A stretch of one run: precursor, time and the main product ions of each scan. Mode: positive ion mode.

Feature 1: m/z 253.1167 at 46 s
139.051 ... 394, 159.057 ... 140, 161.065 ... 151, 165.070 ... 92, 210.969 ... 113
216.161 ... 96, 219.119 ... 96, 231.027 ... 99, 244.124 ... 113, 253.119 ... 1000

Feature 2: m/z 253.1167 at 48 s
96.091 ... 112, 97.068 ... 140, 139.050 ... 260, 145.000 ... 132, 191.086 ... 109
230.044 ... 116, 232.109 ... 112, 233.120 ... 128, 238.017 ... 124, 253.120 ... 1000

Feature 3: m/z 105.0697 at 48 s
105.032 ... 97, 105.071 ... 1000

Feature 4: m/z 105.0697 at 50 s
105.070 ... 1000, 105.093 ... 126

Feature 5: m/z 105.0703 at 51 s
105.030 ... 114, 105.071 ... 1000, 105.123 ... 114

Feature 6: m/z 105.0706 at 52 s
104.821 ... 71, 105.036 ... 93, 105.070 ... 1000, 105.487 ... 173

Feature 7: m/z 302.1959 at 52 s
99.042 ... 221, 101.057 ... 252, 102.092 ... 237, 105.070 ... 221, 107.091 ... 344
122.097 ... 214, 155.016 ... 275, 267.174 ... 244, 292.115 ... 214, 302.198 ... 1000

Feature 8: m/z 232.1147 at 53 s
94.070 ... 1000, 102.067 ... 666, 123.003 ... 846, 123.089 ... 871, 130.079 ... 897
188.105 ... 769, 213.155 ... 846, 217.111 ... 769, 217.144 ... 795, 223.043 ... 820

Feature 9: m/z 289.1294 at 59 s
101.064 ... 221, 158.084 ... 221, 184.999 ... 176, 189.128 ... 183, 225.082 ... 168
230.082 ... 267, 231.088 ... 191, 271.243 ... 214, 272.106 ... 191, 289.132 ... 1000

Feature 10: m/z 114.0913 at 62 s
85.067 ... 147, 114.092 ... 1000

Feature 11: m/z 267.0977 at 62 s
111.042 ... 174, 130.089 ... 207, 136.052 ... 163, 139.054 ... 141, 143.162 ... 163
187.093 ... 207, 249.058 ... 141, 249.087 ... 185, 249.153 ... 168, 267.096 ... 1000

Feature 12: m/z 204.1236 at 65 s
113.098 ... 275, 141.097 ... 267, 146.061 ... 427, 185.084 ... 344, 186.093 ... 405
187.060 ... 313, 188.012 ... 305, 188.071 ... 1000, 189.076 ... 252, 204.124 ... 275

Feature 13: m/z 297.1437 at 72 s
107.087 ... 227, 112.090 ... 192, 139.054 ... 277, 167.935 ... 199, 191.080 ... 192
223.093 ... 206, 243.113 ... 227, 283.772 ... 192, 295.152 ... 213, 297.146 ... 1000

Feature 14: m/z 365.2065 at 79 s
101.063 ... 224, 146.060 ... 217, 159.105 ... 217, 167.070 ... 197, 183.126 ... 204
188.070 ... 915, 205.098 ... 1000, 207.064 ... 204, 287.106 ... 224, 349.139 ... 395

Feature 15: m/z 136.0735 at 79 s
117.058 ... 288, 119.051 ... 186, 133.063 ... 305, 136.075 ... 1000

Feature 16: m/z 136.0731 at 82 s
119.047 ... 242, 136.072 ... 1000

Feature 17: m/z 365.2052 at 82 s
90.978 ... 265, 120.079 ... 212, 123.047 ... 273, 146.057 ... 280, 169.080 ... 227
188.068 ... 1000, 205.095 ... 515, 206.099 ... 530, 249.068 ... 220, 251.099 ... 242

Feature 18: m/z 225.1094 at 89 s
97.064 ... 195, 114.092 ... 1000, 139.025 ... 143, 151.080 ... 143, 178.084 ... 182
184.106 ... 162, 192.059 ... 214, 197.117 ... 149, 207.068 ... 182, 225.110 ... 344

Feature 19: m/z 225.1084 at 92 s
114.091 ... 387, 116.074 ... 167, 118.086 ... 173, 127.076 ... 190, 142.988 ... 196
156.082 ... 161, 162.032 ... 167, 207.062 ... 167, 223.087 ... 202, 225.108 ... 1000

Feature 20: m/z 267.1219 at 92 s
107.085 ... 566, 155.066 ... 491, 167.134 ... 491, 181.049 ... 1000, 183.097 ... 472
215.167 ... 585, 237.026 ... 491, 249.093 ... 566, 249.187 ... 585, 252.180 ... 547

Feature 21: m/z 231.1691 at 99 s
114.097 ... 750, 132.095 ... 695, 142.957 ... 667, 172.132 ... 611, 177.092 ... 611
181.044 ... 695, 181.063 ... 1000, 197.115 ... 750, 212.961 ... 750, 215.094 ... 611

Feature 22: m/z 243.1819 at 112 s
102.094 ... 1000, 111.015 ... 296, 124.121 ... 259, 145.051 ... 250, 160.956 ... 269
162.044 ... 296, 195.073 ... 241, 202.110 ... 500, 203.106 ... 259, 226.140 ... 250

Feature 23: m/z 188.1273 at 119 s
99.079 ... 179, 114.066 ... 143, 115.114 ... 298, 142.106 ... 161, 142.125 ... 702
144.101 ... 1000, 169.086 ... 202, 170.123 ... 190, 172.099 ... 381, 188.131 ... 673

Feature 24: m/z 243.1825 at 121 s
86.097 ... 87, 102.092 ... 774, 123.116 ... 228, 124.120 ... 109, 132.029 ... 59
167.069 ... 63, 183.102 ... 104, 195.105 ... 69, 227.123 ... 72, 243.184 ... 1000

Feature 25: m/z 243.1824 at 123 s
86.032 ... 109, 102.091 ... 759, 104.093 ... 124, 117.121 ... 135, 123.117 ... 190
183.098 ... 113, 193.123 ... 135, 199.177 ... 128, 207.136 ... 190, 243.183 ... 1000

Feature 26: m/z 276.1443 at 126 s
113.062 ... 212, 116.033 ... 721, 149.098 ... 333, 158.114 ... 194, 162.040 ... 1000
184.103 ... 236, 215.140 ... 236, 230.142 ... 279, 262.014 ... 206, 276.146 ... 776

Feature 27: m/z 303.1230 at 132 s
86.095 ... 184, 93.024 ... 196, 120.081 ... 209, 124.119 ... 215, 137.059 ... 1000
144.103 ... 233, 164.110 ... 215, 170.119 ... 528, 175.105 ... 190, 267.158 ... 380

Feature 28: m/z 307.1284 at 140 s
120.067 ... 325, 164.110 ... 308, 173.155 ... 256, 202.075 ... 256, 217.146 ... 265
221.005 ... 239, 233.091 ... 273, 271.108 ... 282, 275.153 ... 248, 307.125 ... 1000

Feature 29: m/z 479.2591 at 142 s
139.049 ... 90, 177.058 ... 171, 239.088 ... 93, 245.077 ... 81, 251.127 ... 1000
252.131 ... 100, 253.069 ... 81, 253.133 ... 86, 367.202 ... 88, 441.181 ... 78

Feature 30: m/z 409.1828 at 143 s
108.089 ... 191, 160.103 ... 173, 170.058 ... 173, 178.071 ... 185, 191.069 ... 231
221.155 ... 185, 241.146 ... 185, 292.129 ... 225, 322.081 ... 277, 409.185 ... 1000

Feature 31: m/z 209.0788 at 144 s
99.042 ... 91, 109.064 ... 63, 149.065 ... 105, 152.117 ... 66, 153.091 ... 83
168.031 ... 85, 168.067 ... 74, 193.092 ... 47, 193.137 ... 41, 209.078 ... 1000

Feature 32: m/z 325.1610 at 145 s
110.071 ... 209, 194.137 ... 222, 209.081 ... 222, 210.137 ... 261, 213.135 ... 209
225.148 ... 229, 258.170 ... 229, 307.158 ... 229, 323.148 ... 281, 325.163 ... 1000

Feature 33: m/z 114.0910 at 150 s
113.102 ... 122, 114.090 ... 1000, 114.109 ... 166

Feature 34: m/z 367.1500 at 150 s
182.096 ... 222, 201.128 ... 270, 211.117 ... 238, 231.106 ... 230, 267.110 ... 286
313.116 ... 238, 331.127 ... 413, 332.152 ... 286, 347.689 ... 317, 367.152 ... 1000

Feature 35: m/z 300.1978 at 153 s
99.046 ... 268, 102.090 ... 840, 123.115 ... 351, 145.048 ... 253, 193.136 ... 624
202.106 ... 562, 216.124 ... 675, 281.143 ... 253, 284.140 ... 227, 300.199 ... 1000

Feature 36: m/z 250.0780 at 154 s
98.974 ... 398, 107.045 ... 482, 119.023 ... 385, 133.049 ... 374, 155.031 ... 349
175.131 ... 398, 178.124 ... 422, 202.060 ... 349, 248.166 ... 434, 250.077 ... 1000

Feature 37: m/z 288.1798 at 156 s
87.042 ... 225, 113.057 ... 219, 125.061 ... 205, 151.079 ... 258, 174.075 ... 821
202.106 ... 324, 227.034 ... 212, 244.177 ... 265, 245.201 ... 219, 288.181 ... 1000

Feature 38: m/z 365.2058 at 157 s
107.089 ... 102, 125.094 ... 142, 139.051 ... 177, 143.106 ... 115, 207.096 ... 89
209.162 ... 105, 347.194 ... 237, 348.197 ... 107, 363.202 ... 148, 365.210 ... 1000

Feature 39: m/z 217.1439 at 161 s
111.995 ... 265, 125.100 ... 333, 129.058 ... 316, 143.110 ... 590, 155.068 ... 256
160.994 ... 256, 183.098 ... 256, 189.087 ... 273, 201.111 ... 367, 217.141 ... 1000

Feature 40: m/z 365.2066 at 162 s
119.077 ... 204, 120.085 ... 152, 139.047 ... 204, 157.103 ... 178, 171.150 ... 173
267.161 ... 152, 276.167 ... 162, 310.120 ... 157, 347.196 ... 288, 365.208 ... 1000

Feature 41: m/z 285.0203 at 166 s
106.073 ... 391, 119.084 ... 313, 126.063 ... 304, 181.127 ... 348, 249.149 ... 391
258.074 ... 426, 265.135 ... 383, 266.076 ... 409, 283.148 ... 617, 285.017 ... 1000

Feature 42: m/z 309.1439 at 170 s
124.039 ... 122, 139.030 ... 101, 139.053 ... 101, 167.123 ... 111, 183.145 ... 108
189.057 ... 118, 237.075 ... 104, 275.108 ... 115, 307.149 ... 142, 309.144 ... 1000

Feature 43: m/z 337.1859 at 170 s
121.038 ... 264, 143.122 ... 300, 156.137 ... 409, 211.076 ... 382, 248.094 ... 300
250.109 ... 264, 259.134 ... 273, 286.074 ... 264, 314.096 ... 300, 337.184 ... 1000

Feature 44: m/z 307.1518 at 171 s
169.052 ... 173, 173.131 ... 162, 181.054 ... 173, 187.098 ... 227, 191.000 ... 173
262.187 ... 286, 288.187 ... 216, 289.141 ... 173, 305.101 ... 254, 307.153 ... 1000

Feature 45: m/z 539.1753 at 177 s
137.059 ... 613, 151.043 ... 363, 181.044 ... 597, 189.087 ... 290, 219.108 ... 282
219.137 ... 282, 267.157 ... 1000, 268.160 ... 347, 516.431 ... 258, 524.673 ... 347

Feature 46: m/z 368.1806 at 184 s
85.065 ... 190, 106.075 ... 205, 109.120 ... 190, 137.098 ... 181, 148.052 ... 185
209.117 ... 190, 218.127 ... 244, 236.138 ... 1000, 292.196 ... 210, 366.197 ... 185

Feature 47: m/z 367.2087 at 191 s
153.084 ... 126, 209.122 ... 126, 211.114 ... 134, 253.006 ... 122, 333.205 ... 156
347.225 ... 126, 351.178 ... 229, 365.142 ... 168, 365.193 ... 172, 367.210 ... 1000

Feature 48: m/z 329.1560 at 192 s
109.099 ... 183, 120.083 ... 198, 181.060 ... 168, 183.076 ... 178, 243.098 ... 188
293.172 ... 248, 312.131 ... 213, 315.178 ... 233, 327.145 ... 218, 329.158 ... 1000

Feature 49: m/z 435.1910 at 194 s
107.050 ... 186, 121.041 ... 65, 125.095 ... 27, 129.089 ... 29, 133.063 ... 54
134.071 ... 27, 139.051 ... 195, 198.089 ... 28, 419.198 ... 30, 435.192 ... 1000

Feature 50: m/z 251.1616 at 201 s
119.086 ... 98, 126.971 ... 126, 143.102 ... 140, 167.110 ... 154, 215.114 ... 105
216.099 ... 108, 233.148 ... 94, 234.149 ... 112, 235.092 ... 108, 251.162 ... 1000

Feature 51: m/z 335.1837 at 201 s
101.061 ... 492, 222.073 ... 1000, 224.132 ... 739, 241.130 ... 661, 253.127 ... 692
261.096 ... 446, 267.125 ... 538, 267.164 ... 461, 326.107 ... 477, 333.135 ... 477

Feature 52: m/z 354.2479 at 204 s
103.076 ... 365, 134.092 ... 173, 173.119 ... 178, 191.131 ... 168, 196.106 ... 201
203.035 ... 182, 221.134 ... 164, 318.257 ... 164, 352.222 ... 164, 354.250 ... 1000

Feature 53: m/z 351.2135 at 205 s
93.066 ... 91, 235.093 ... 190, 236.099 ... 178, 238.140 ... 118, 281.158 ... 94
293.134 ... 109, 293.171 ... 109, 333.207 ... 145, 349.663 ... 106, 351.214 ... 1000

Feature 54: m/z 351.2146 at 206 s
99.049 ... 153, 235.096 ... 176, 243.144 ... 185, 265.147 ... 158, 297.126 ... 144
319.132 ... 153, 335.194 ... 239, 349.158 ... 342, 349.208 ... 162, 351.215 ... 1000

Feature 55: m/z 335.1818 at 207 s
103.079 ... 141, 123.041 ... 137, 165.094 ... 149, 166.085 ... 158, 167.075 ... 166
184.033 ... 133, 236.128 ... 162, 269.108 ... 129, 320.150 ... 129, 335.183 ... 1000

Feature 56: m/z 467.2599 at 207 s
173.083 ... 885, 217.107 ... 427, 221.119 ... 321, 384.211 ... 305, 427.188 ... 313
443.727 ... 359, 451.208 ... 527, 465.202 ... 374, 465.253 ... 802, 467.258 ... 1000

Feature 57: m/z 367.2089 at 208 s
95.050 ... 216, 115.074 ... 211, 139.091 ... 178, 186.117 ... 173, 195.062 ... 184
205.104 ... 238, 309.163 ... 178, 360.176 ... 178, 365.190 ... 313, 367.210 ... 1000

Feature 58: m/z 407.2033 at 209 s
109.068 ... 194, 171.156 ... 194, 174.128 ... 239, 181.079 ... 206, 209.105 ... 213
225.010 ... 194, 263.128 ... 206, 323.154 ... 239, 405.187 ... 335, 407.205 ... 1000

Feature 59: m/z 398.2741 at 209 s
85.065 ... 241, 103.076 ... 289, 129.093 ... 345, 133.086 ... 225, 173.114 ... 249
191.086 ... 197, 251.097 ... 189, 362.231 ... 205, 381.250 ... 205, 398.274 ... 1000

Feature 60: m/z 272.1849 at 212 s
119.095 ... 726, 123.083 ... 1000, 174.129 ... 745, 198.109 ... 529, 205.155 ... 647
213.162 ... 647, 219.167 ... 529, 239.167 ... 569, 253.961 ... 549, 256.139 ... 686

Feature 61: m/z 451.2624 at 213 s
225.082 ... 254, 227.122 ... 231, 247.086 ... 379, 248.104 ... 260, 251.097 ... 284
254.090 ... 225, 265.102 ... 284, 307.137 ... 219, 405.210 ... 231, 451.269 ... 1000

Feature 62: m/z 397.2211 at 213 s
123.071 ... 657, 143.112 ... 672, 203.092 ... 552, 239.137 ... 522, 305.081 ... 537
322.153 ... 552, 377.240 ... 866, 395.172 ... 582, 395.209 ... 1000, 397.223 ... 791

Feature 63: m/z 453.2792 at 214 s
181.062 ... 197, 209.127 ... 245, 265.099 ... 221, 281.188 ... 183, 352.192 ... 197
411.262 ... 178, 419.816 ... 202, 451.238 ... 452, 451.267 ... 466, 453.278 ... 1000

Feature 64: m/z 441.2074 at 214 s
103.076 ... 754, 129.087 ... 769, 215.099 ... 631, 233.076 ... 600, 240.138 ... 738
403.209 ... 677, 425.279 ... 646, 439.224 ... 984, 439.256 ... 692, 439.271 ... 1000

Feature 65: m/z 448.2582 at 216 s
109.064 ... 600, 135.090 ... 600, 139.076 ... 634, 155.081 ... 600, 212.168 ... 567
239.083 ... 600, 305.140 ... 583, 393.222 ... 883, 429.210 ... 1000, 433.227 ... 917

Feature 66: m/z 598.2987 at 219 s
153.059 ... 75, 184.073 ... 1000, 185.077 ... 125, 212.102 ... 67, 219.066 ... 69
222.107 ... 67, 251.093 ... 71, 595.352 ... 71, 596.345 ... 159, 598.303 ... 522

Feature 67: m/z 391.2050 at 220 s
163.075 ... 692, 187.069 ... 1000, 202.089 ... 673, 203.088 ... 673, 241.180 ... 692
247.090 ... 769, 321.120 ... 654, 355.196 ... 711, 373.198 ... 981, 375.217 ... 788

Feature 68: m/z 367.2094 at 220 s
99.043 ... 463, 100.047 ... 284, 173.155 ... 261, 193.048 ... 276, 333.183 ... 261
350.206 ... 478, 351.251 ... 284, 365.198 ... 522, 365.228 ... 291, 367.210 ... 1000

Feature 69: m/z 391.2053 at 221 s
121.100 ... 254, 149.096 ... 286, 167.110 ... 254, 227.120 ... 524, 236.091 ... 262
265.079 ... 278, 359.207 ... 262, 373.192 ... 580, 389.250 ... 413, 391.211 ... 1000

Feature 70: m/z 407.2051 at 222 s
107.091 ... 199, 108.047 ... 178, 191.138 ... 178, 233.075 ... 183, 251.125 ... 257
313.101 ... 178, 359.170 ... 241, 390.232 ... 209, 405.182 ... 361, 407.201 ... 1000

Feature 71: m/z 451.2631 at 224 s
233.079 ... 235, 243.086 ... 219, 413.216 ... 273, 431.243 ... 257, 433.255 ... 251
435.254 ... 241, 449.215 ... 219, 449.227 ... 283, 449.264 ... 674, 451.267 ... 1000

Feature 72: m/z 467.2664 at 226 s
191.138 ... 165, 227.148 ... 165, 232.106 ... 170, 263.155 ... 248, 309.161 ... 197
368.237 ... 202, 436.213 ... 197, 450.199 ... 165, 465.262 ... 298, 467.265 ... 1000

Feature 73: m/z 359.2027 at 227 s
158.054 ... 133, 179.049 ... 150, 187.118 ... 143, 211.047 ... 129, 257.140 ... 129
301.194 ... 133, 325.199 ... 133, 333.132 ... 196, 334.179 ... 129, 359.205 ... 1000

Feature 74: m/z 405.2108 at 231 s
135.122 ... 101, 185.075 ... 125, 217.113 ... 119, 227.128 ... 255, 228.131 ... 139
245.141 ... 258, 269.053 ... 113, 387.204 ... 214, 403.168 ... 107, 403.230 ... 1000

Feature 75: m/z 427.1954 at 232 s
153.059 ... 144, 153.089 ... 220, 204.076 ... 144, 209.082 ... 288, 223.130 ... 176
225.110 ... 648, 225.154 ... 152, 375.213 ... 188, 425.217 ... 480, 427.194 ... 1000

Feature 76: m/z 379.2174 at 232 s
139.052 ... 492, 153.042 ... 279, 159.062 ... 344, 188.105 ... 303, 189.128 ... 279
239.057 ... 287, 309.662 ... 295, 315.125 ... 320, 321.163 ... 271, 379.217 ... 1000

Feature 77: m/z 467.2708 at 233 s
139.048 ... 329, 140.072 ... 161, 157.126 ... 164, 162.181 ... 126, 238.106 ... 129
239.090 ... 213, 251.164 ... 206, 351.177 ... 154, 465.195 ... 175, 467.274 ... 1000

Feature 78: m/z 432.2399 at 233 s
110.066 ... 679, 139.114 ... 625, 185.135 ... 697, 199.974 ... 661, 285.149 ... 697
368.222 ... 857, 377.182 ... 1000, 397.215 ... 750, 414.235 ... 661, 432.242 ... 821

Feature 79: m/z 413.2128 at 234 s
97.992 ... 857, 99.045 ... 928, 153.074 ... 809, 171.098 ... 762, 191.102 ... 762
271.055 ... 905, 278.041 ... 857, 314.160 ... 786, 362.242 ... 1000, 394.218 ... 833

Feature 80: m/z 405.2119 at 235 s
97.091 ... 252, 167.074 ... 238, 209.133 ... 245, 227.131 ... 286, 243.122 ... 388
265.202 ... 238, 286.145 ... 238, 373.221 ... 238, 385.225 ... 497, 387.207 ... 1000

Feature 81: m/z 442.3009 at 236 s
87.083 ... 404, 103.074 ... 448, 147.099 ... 397, 163.113 ... 265, 189.144 ... 265
265.144 ... 309, 303.108 ... 243, 307.116 ... 243, 410.132 ... 279, 442.303 ... 1000

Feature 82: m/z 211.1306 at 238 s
107.089 ... 136, 135.117 ... 208, 148.084 ... 145, 149.062 ... 308, 150.055 ... 131
164.084 ... 136, 175.132 ... 145, 191.088 ... 167, 193.114 ... 131, 211.130 ... 1000

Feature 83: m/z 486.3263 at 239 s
103.077 ... 487, 108.047 ... 158, 147.101 ... 225, 201.133 ... 185, 258.128 ... 167
259.118 ... 171, 273.108 ... 153, 349.100 ... 176, 395.996 ... 162, 486.329 ... 1000

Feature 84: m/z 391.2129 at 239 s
144.067 ... 208, 185.110 ... 190, 216.178 ... 202, 217.149 ... 226, 245.130 ... 208
246.069 ... 196, 355.207 ... 244, 359.242 ... 375, 369.196 ... 196, 391.210 ... 1000

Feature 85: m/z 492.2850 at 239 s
99.042 ... 398, 125.017 ... 408, 138.919 ... 418, 201.043 ... 377, 281.138 ... 347
354.199 ... 408, 459.225 ... 418, 462.219 ... 398, 481.722 ... 357, 492.283 ... 1000

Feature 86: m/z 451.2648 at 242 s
227.130 ... 247, 245.099 ... 253, 321.181 ... 205, 335.184 ... 752, 335.262 ... 189
415.680 ... 216, 431.270 ... 263, 432.263 ... 221, 449.253 ... 400, 451.268 ... 1000

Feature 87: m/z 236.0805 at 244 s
101.076 ... 85, 145.018 ... 117, 151.041 ... 81, 155.070 ... 368, 170.061 ... 85
172.053 ... 79, 181.042 ... 77, 192.087 ... 79, 229.074 ... 102, 236.081 ... 1000

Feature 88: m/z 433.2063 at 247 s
155.070 ... 448, 211.203 ... 360, 227.128 ... 1000, 228.129 ... 360, 243.121 ... 552
245.138 ... 512, 313.102 ... 336, 401.211 ... 424, 413.224 ... 584, 431.244 ... 344

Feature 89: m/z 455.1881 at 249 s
167.062 ... 133, 170.126 ... 126, 184.076 ... 123, 191.108 ... 123, 209.067 ... 116
212.151 ... 123, 269.141 ... 116, 308.234 ... 137, 453.220 ... 179, 455.191 ... 1000

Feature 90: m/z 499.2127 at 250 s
91.051 ... 82, 97.072 ... 87, 178.867 ... 85, 220.147 ... 85, 287.211 ... 110
328.236 ... 92, 337.168 ... 85, 497.236 ... 120, 497.277 ... 107, 499.215 ... 1000

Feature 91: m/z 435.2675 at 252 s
85.030 ... 172, 119.084 ... 182, 166.061 ... 162, 181.046 ... 162, 203.069 ... 192
291.193 ... 252, 418.294 ... 172, 433.203 ... 379, 433.250 ... 470, 435.271 ... 1000

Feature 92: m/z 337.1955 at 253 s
121.100 ... 160, 129.089 ... 136, 163.075 ... 150, 167.069 ... 150, 173.118 ... 174
279.154 ... 136, 290.175 ... 164, 301.121 ... 131, 335.283 ... 286, 337.199 ... 1000

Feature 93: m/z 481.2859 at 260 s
125.099 ... 338, 136.082 ... 259, 141.134 ... 266, 161.101 ... 245, 184.066 ... 259
237.197 ... 266, 252.199 ... 259, 360.228 ... 295, 421.159 ... 360, 481.292 ... 1000

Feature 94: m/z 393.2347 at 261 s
115.037 ... 171, 139.054 ... 429, 163.108 ... 177, 193.087 ... 212, 209.154 ... 200
256.177 ... 229, 315.142 ... 253, 391.209 ... 488, 391.274 ... 200, 393.232 ... 1000

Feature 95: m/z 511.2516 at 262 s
101.098 ... 119, 153.086 ... 116, 227.126 ... 171, 261.183 ... 110, 267.122 ... 193
323.149 ... 202, 492.309 ... 135, 509.162 ... 128, 509.309 ... 150, 511.251 ... 1000

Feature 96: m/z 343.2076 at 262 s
109.103 ... 221, 119.086 ... 235, 163.068 ... 213, 164.074 ... 213, 181.095 ... 228
199.029 ... 243, 311.227 ... 265, 323.195 ... 221, 341.217 ... 235, 343.208 ... 1000

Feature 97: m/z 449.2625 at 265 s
119.084 ... 228, 139.053 ... 396, 209.093 ... 289, 235.129 ... 248, 317.100 ... 248
432.265 ... 269, 433.230 ... 242, 447.237 ... 269, 447.262 ... 423, 449.261 ... 1000

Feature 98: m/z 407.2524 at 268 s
95.049 ... 69, 101.050 ... 92, 121.042 ... 67, 139.051 ... 145, 147.084 ... 67
195.104 ... 69, 205.200 ... 85, 387.235 ... 81, 405.217 ... 101, 407.255 ... 1000

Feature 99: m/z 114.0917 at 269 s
113.062 ... 243, 114.031 ... 118, 114.091 ... 1000, 114.142 ... 154

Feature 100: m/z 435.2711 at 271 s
139.046 ... 90, 191.127 ... 70, 238.097 ... 93, 275.166 ... 90, 333.205 ... 79
400.263 ... 75, 419.296 ... 73, 433.235 ... 97, 433.254 ... 238, 435.272 ... 1000

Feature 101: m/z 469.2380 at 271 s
111.082 ... 252, 145.122 ... 1000, 157.104 ... 367, 161.093 ... 266, 167.109 ... 252
194.107 ... 266, 225.103 ... 273, 451.233 ... 259, 467.260 ... 576, 469.241 ... 849

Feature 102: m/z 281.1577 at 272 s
123.041 ... 661, 133.069 ... 572, 157.061 ... 518, 171.123 ... 536, 173.063 ... 589
173.139 ... 661, 187.110 ... 607, 199.080 ... 536, 211.075 ... 1000, 239.109 ... 768

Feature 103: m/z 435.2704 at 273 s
107.090 ... 205, 139.063 ... 211, 158.956 ... 228, 173.087 ... 234, 247.026 ... 199
412.148 ... 199, 415.230 ... 211, 417.214 ... 386, 433.252 ... 433, 435.271 ... 1000

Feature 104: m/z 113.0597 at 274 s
96.087 ... 125, 113.061 ... 1000

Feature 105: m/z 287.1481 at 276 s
113.060 ... 111, 149.130 ... 64, 240.126 ... 59, 240.232 ... 1000, 241.233 ... 394
269.215 ... 92, 271.184 ... 98, 271.248 ... 57, 272.194 ... 57, 285.289 ... 729

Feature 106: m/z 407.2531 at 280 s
109.103 ... 108, 139.050 ... 328, 205.201 ... 102, 244.136 ... 97, 251.137 ... 97
291.159 ... 126, 304.198 ... 97, 391.254 ... 121, 405.231 ... 94, 407.253 ... 1000

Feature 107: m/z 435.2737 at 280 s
121.127 ... 111, 133.104 ... 122, 139.048 ... 135, 156.142 ... 142, 201.190 ... 146
213.112 ... 170, 259.157 ... 128, 420.245 ... 219, 433.257 ... 267, 435.269 ... 1000

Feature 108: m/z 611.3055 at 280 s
91.054 ... 250, 165.090 ... 257, 223.135 ... 257, 278.097 ... 284, 285.166 ... 250
421.650 ... 257, 423.192 ... 439, 465.247 ... 263, 609.321 ... 736, 611.302 ... 1000

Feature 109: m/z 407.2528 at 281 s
110.106 ... 170, 117.063 ... 153, 139.049 ... 370, 167.974 ... 153, 244.090 ... 153
244.115 ... 153, 283.108 ... 174, 373.217 ... 153, 405.221 ... 166, 407.251 ... 1000

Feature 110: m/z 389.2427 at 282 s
125.096 ... 206, 176.089 ... 297, 189.114 ... 213, 293.216 ... 206, 306.167 ... 200
365.189 ... 219, 371.237 ... 297, 387.182 ... 219, 387.288 ... 310, 389.245 ... 1000

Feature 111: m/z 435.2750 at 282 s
83.046 ... 306, 193.092 ... 324, 196.174 ... 288, 223.105 ... 297, 227.133 ... 504
293.690 ... 387, 405.067 ... 369, 416.249 ... 406, 433.263 ... 604, 435.273 ... 1000

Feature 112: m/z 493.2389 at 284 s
139.114 ... 110, 215.143 ... 184, 239.091 ... 83, 253.136 ... 87, 305.220 ... 83
321.209 ... 85, 339.188 ... 80, 386.201 ... 85, 491.260 ... 172, 493.243 ... 1000

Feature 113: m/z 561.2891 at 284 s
227.126 ... 1000, 245.132 ... 1000, 313.180 ... 483, 315.117 ... 483, 331.194 ... 439
347.162 ... 505, 373.188 ... 758, 375.251 ... 583, 397.216 ... 483, 415.236 ... 648

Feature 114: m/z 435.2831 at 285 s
95.050 ... 87, 109.068 ... 82, 121.040 ... 77, 135.117 ... 77, 139.050 ... 204
165.137 ... 77, 272.129 ... 85, 340.173 ... 85, 433.258 ... 174, 435.288 ... 1000

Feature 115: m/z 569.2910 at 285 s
109.105 ... 127, 181.076 ... 155, 227.127 ... 161, 267.155 ... 161, 339.204 ... 141
369.194 ... 151, 381.195 ... 165, 535.322 ... 137, 567.270 ... 131, 569.292 ... 1000

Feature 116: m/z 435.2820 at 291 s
112.050 ... 179, 139.049 ... 383, 150.129 ... 199, 159.074 ... 179, 232.149 ... 184
259.981 ... 204, 289.148 ... 194, 433.227 ... 209, 433.263 ... 322, 435.282 ... 1000

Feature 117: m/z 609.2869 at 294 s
277.134 ... 158, 338.219 ... 134, 396.730 ... 134, 421.184 ... 262, 423.195 ... 171
428.718 ... 158, 435.199 ... 171, 499.267 ... 185, 607.397 ... 154, 609.291 ... 1000

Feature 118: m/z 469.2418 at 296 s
111.084 ... 251, 179.106 ... 209, 201.079 ... 203, 259.169 ... 203, 272.178 ... 215
297.137 ... 227, 304.977 ... 227, 333.205 ... 221, 467.264 ... 368, 469.246 ... 1000

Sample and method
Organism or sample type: Homo sapiens
Mass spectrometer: maXis
Material: skin swab, armpit
Method: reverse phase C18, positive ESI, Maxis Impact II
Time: Week 9
Clinical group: healthy
Title: Lululemon clothes study
